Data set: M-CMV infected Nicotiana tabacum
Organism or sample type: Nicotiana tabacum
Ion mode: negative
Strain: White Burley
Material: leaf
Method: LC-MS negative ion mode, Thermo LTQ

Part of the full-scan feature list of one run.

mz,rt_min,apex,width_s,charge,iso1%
385.1,5.04,4.1e3,2,-,-
310.4,5.04,3.1e3,3,-,-
235.2,5.04,2.9e3,2,-,-
239.1,5.04,2.7e3,2,-,-
474.8,5.04,2.7e3,2,-,-
449.2,5.04,1.8e3,3,-,-
308.5,5.04,1.8e3,1,-,-
707.5,5.04,1.6e3,4,-,-
607.5,5.04,8.1e2,5,-,-
759.7,5.04,6.7e2,4,-,-
661.4,5.04,5.9e2,4,-,-
428.8,5.05,3.2e3,3,-,-
305.3,5.05,2.4e3,2,-,-
421.1,5.05,2.3e3,3,-,-
399.3,5.05,1.8e3,5,-,-
605.4,5.05,1.5e3,3,1,49
372.5,5.05,1.3e3,4,-,-
413.3,5.05,1.3e3,5,-,-
444.1,5.05,1.0e3,3,-,-
392.5,5.05,9.7e2,11,-,-
240.2,5.05,9.2e2,13,-,-
416.4,5.05,8.7e2,5,-,-
362.5,5.05,7.5e2,6,-,-
480.4,5.05,7.0e2,4,-,-
140.2,5.05,6.7e2,6,-,-
959.4,5.05,6.6e2,7,-,-
223.2,5.06,3.5e3,2,1,21
287.3,5.06,2.9e3,4,-,-
629.4,5.06,2.8e3,2,-,-
280.3,5.06,2.7e3,2,-,-
432.2,5.06,1.5e3,6,-,-
451.1,5.06,1.3e3,3,-,-
651.5,5.06,1.1e3,11,-,-
446.2,5.06,1.0e3,3,-,-
286.5,5.06,9.5e2,8,-,-
300.2,5.06,8.8e2,2,-,-
245.1,5.06,7.8e2,22,-,-
601.4,5.06,7.2e2,13,-,-
414.5,5.06,7.1e2,13,-,-
756.5,5.06,6.4e2,2,-,-
